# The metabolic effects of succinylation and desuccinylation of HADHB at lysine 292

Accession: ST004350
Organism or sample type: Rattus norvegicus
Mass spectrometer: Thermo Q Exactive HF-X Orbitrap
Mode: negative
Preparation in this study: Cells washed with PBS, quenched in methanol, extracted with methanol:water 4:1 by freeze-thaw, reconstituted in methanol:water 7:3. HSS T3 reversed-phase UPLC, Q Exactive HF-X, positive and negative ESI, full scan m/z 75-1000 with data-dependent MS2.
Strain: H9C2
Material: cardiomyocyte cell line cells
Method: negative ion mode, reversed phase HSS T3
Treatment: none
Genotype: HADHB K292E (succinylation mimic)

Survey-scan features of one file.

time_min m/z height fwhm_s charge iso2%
8.59 296.2580 2.3e6 3 1 -
8.59 369.3010 3.7e5 7 - -
8.59 227.2009 3.4e5 14 - -
8.60 89.0136 1.2e6 12 - -
8.60 171.1381 8.5e5 12 - -
8.60 112.0506 7.5e5 13 - -
8.60 132.0383 7.0e5 12 - -
8.60 142.0402 6.1e5 10 - -
8.60 250.1440 5.3e5 11 - -
8.60 229.2141 4.8e5 13 - -
8.60 421.3680 4.4e5 5 - -
8.60 220.1464 3.7e5 5 - -
8.60 221.0816 3.7e5 10 - -
8.60 431.0310 3.6e5 15 - -
8.60 115.0290 3.6e5 9 - -
8.60 243.0623 3.4e5 14 - -
8.62 703.5483 1.0e6 5 - -
8.62 141.0158 9.4e5 17 - -
8.62 311.2948 8.8e5 7 - -
8.62 233.1536 5.5e5 8 - -
8.62 407.2952 5.0e5 5 - -
8.62 299.2411 4.6e5 5 - -
8.62 425.2020 4.5e5 4 - -
8.62 147.0838 4.5e5 6 - -
8.63 795.1499 4.3e5 7 1 -
8.63 357.0129 3.6e5 8 - -
8.64 118.0397 4.5e6 7 - -
8.64 132.0555 4.4e6 3 - -
8.64 171.0666 4.2e6 3 1 -
8.64 147.0666 4.2e6 3 - -
8.64 92.0242 4.1e6 3 - -
8.64 172.0619 4.0e6 3 - -
8.64 186.0772 3.9e6 3 - -
8.64 121.0506 3.4e6 3 - -
8.64 109.0396 3.1e6 3 - -
8.64 134.0348 3.1e6 3 - -
8.64 159.0666 2.8e6 4 - -
8.64 124.0505 2.8e6 4 - -
8.64 205.0727 2.7e6 3 - -
8.64 91.0292 2.7e6 10 - -
8.64 198.0780 2.5e6 3 - -
8.64 122.0351 2.1e6 3 - -
8.64 108.0193 1.7e6 3 - -
8.64 158.0462 1.6e6 3 - -
8.64 252.1006 1.3e6 7 - -
8.64 146.0713 1.2e6 3 - -
8.64 188.0935 1.2e6 2 - -
8.64 212.0940 1.1e6 10 - -
8.64 149.0459 9.4e5 2 - -
8.64 199.0727 9.1e5 2 - -
8.64 120.0192 8.1e5 4 - -
8.64 239.1045 8.0e5 15 - -
8.64 150.0296 8.0e5 4 - -
8.64 266.1156 7.7e5 5 - -
8.64 111.0188 7.5e5 8 - -
8.64 189.0775 7.4e5 12 - -
8.64 99.0189 7.4e5 9 - -
8.64 134.0715 7.3e5 15 - -
8.64 160.0617 7.0e5 7 - -
8.64 123.0554 6.9e5 12 - -
8.64 132.0191 6.5e5 10 - -
8.64 188.0565 6.4e5 4 - -
8.64 82.0287 6.2e5 3 - -
8.64 96.0081 6.2e5 8 - -
8.64 214.0726 6.0e5 5 - -
8.64 158.0714 5.5e5 6 - -
8.64 251.1046 5.0e5 12 - -
8.64 200.0570 4.8e5 10 - -
8.64 339.2894 4.8e5 3 - -
8.64 110.0346 4.5e5 10 - -
8.64 197.0826 4.4e5 12 - -
8.64 162.0299 4.3e5 2 - -
8.64 160.0505 4.2e5 10 - -
8.64 162.0778 3.8e5 12 - -
8.64 199.0621 3.8e5 9 - -
8.65 170.0464 5.3e5 13 - -
8.65 230.9859 4.1e5 8 - -
8.67 367.3215 1.1e6 7 - -
8.67 423.3839 5.6e5 4 - -
8.67 574.4522 5.2e5 16 - -
8.67 135.8938 4.3e5 12 - -
8.67 398.3096 3.4e5 16 - -
8.68 319.2406 5.1e6 3 - -
8.68 152.0010 2.9e6 7 - -
8.68 343.2850 2.3e6 8 1 -
8.68 166.0174 2.0e6 8 - -
8.68 383.1895 1.8e6 3 - -
8.68 325.3111 1.6e6 9 - -
8.68 136.8908 1.5e6 5 - -
8.68 444.3135 1.3e6 8 - -
8.68 487.2902 1.2e6 9 - -
8.68 375.0352 8.5e5 9 - -
8.68 679.5093 8.3e5 22 - -
8.68 796.5234 6.8e5 4 - -
8.68 384.2573 6.2e5 11 - -
8.68 174.0226 5.5e5 5 - -
8.68 510.4585 5.5e5 5 - -
8.68 309.2437 5.4e5 8 - -
8.68 429.3028 5.1e5 10 - -
8.68 146.9957 4.5e5 6 - -
8.68 338.2775 3.6e5 10 - -
8.69 134.8935 3.7e6 5 - -
8.69 321.2372 1.4e6 4 - -
8.69 776.5531 1.2e6 5 - -
8.69 356.2633 9.9e5 20 - -
8.69 225.0071 8.0e5 13 - -
8.69 449.0548 3.4e5 12 - -
8.71 431.1505 5.1e5 7 - -
8.71 314.2512 4.6e5 10 - -
8.72 171.0665 4.1e6 5 - -
8.72 133.0133 1.2e6 5 - -
8.72 329.2683 9.3e5 6 - -
8.72 136.0505 8.6e5 7 - -
8.72 148.0616 8.6e5 11 - -
8.72 202.0725 4.1e5 18 - -
8.73 118.0397 4.9e6 3 - -
8.73 92.0242 4.4e6 3 - -
8.73 155.0339 9.9e5 7 - -
8.74 775.5369 5.1e6 4 - -
8.74 700.5321 4.5e6 8 - -
8.74 795.5095 4.0e6 5 - -
8.74 720.4948 3.8e6 6 1 -
8.74 465.3060 3.7e6 5 - -
8.74 701.5278 3.4e6 5 1 -
8.74 736.5271 3.3e6 6 1 -
8.74 726.5433 3.1e6 5 1 -
8.74 474.3605 3.0e6 3 - -
8.74 94.9798 2.9e6 3 - -
8.74 817.5027 2.7e6 3 - -
8.74 136.8617 2.6e6 5 - -
8.74 351.3274 1.9e6 5 - -
8.74 371.0655 1.8e6 3 - -
8.74 472.3446 1.3e6 3 - -
8.74 379.3193 1.3e6 5 - -
8.74 418.2979 1.3e6 7 - -
8.74 83.1698 1.2e6 5 - -
8.74 407.2569 9.1e5 6 - -
8.74 380.3199 8.7e5 14 - -
8.74 734.5130 7.9e5 3 - -
8.74 103.0025 6.7e5 21 - -
8.76 457.2258 4.4e6 3 - -
8.76 716.5255 3.8e6 5 1 -
8.76 317.9762 3.4e6 2 - -
8.76 500.2761 3.4e6 5 - -
8.76 127.0003 3.3e6 3 - -
8.76 318.9739 2.1e6 3 - -
8.76 417.3217 1.9e6 8 - -
8.76 478.2940 1.5e6 6 - -
8.76 156.9111 1.2e6 3 - -
8.76 311.2938 1.1e6 5 - -
8.76 572.2929 1.1e6 3 - -
8.76 770.4998 7.8e5 8 - -
8.76 170.0448 5.2e5 11 - -
8.77 269.2490 4.2e6 10 - -
8.77 374.9889 2.5e6 2 - -
8.77 687.5461 2.2e6 6 1 -
8.77 406.9377 1.9e6 2 - -
8.77 390.9638 1.8e6 2 - -
8.77 297.2424 1.4e6 18 - -
8.77 714.5115 1.4e6 8 - -
8.77 220.9954 9.7e5 4 - -
8.77 390.2677 9.4e5 5 - -
8.78 210.9280 5.1e6 5 - -
8.78 840.5772 4.0e6 5 1 -
8.78 764.5303 3.5e6 7 - -
8.78 78.9580 3.4e6 4 - -
8.78 842.5934 2.7e6 6 - -
8.78 789.6066 2.6e6 7 - -
8.78 866.5951 2.0e6 5 1 -
8.78 778.5625 1.9e6 6 1 -
8.78 240.9691 1.8e6 8 - -
8.78 212.9269 1.7e6 8 - -
8.78 211.9284 1.7e6 4 - -
8.78 389.2891 1.6e6 15 - -
8.78 151.0249 1.5e6 14 - -
8.78 306.0765 1.5e6 11 - -
8.78 744.5517 1.4e6 8 - -
8.78 788.5355 1.3e6 5 - -
8.78 207.9335 1.1e6 3 - -
8.78 740.5227 1.1e6 8 - -
8.78 805.5759 1.0e6 5 - -
8.78 832.6009 7.9e5 4 - -
8.78 293.1787 7.9e5 11 - -
8.78 520.2672 7.5e5 4 - -
8.78 437.2664 6.6e5 4 - -
8.78 218.1030 5.7e5 5 - -
8.78 126.0300 4.2e5 7 - -
8.79 868.6102 2.1e6 5 1 -
8.79 243.0613 2.0e6 19 - -
8.79 461.3685 8.3e5 7 - -
8.79 835.5229 7.7e5 3 - -
8.79 218.9214 6.6e5 7 - -
8.79 418.3254 6.2e5 6 - -
8.79 164.9398 4.2e5 6 - -
8.81 242.9656 7.9e5 10 - -
8.81 242.1755 7.5e5 11 - -
8.81 523.2868 7.3e5 5 - -
8.81 253.0920 6.1e5 31 - -
8.81 508.3417 5.7e5 4 - -
8.82 738.5365 6.8e5 3 - -
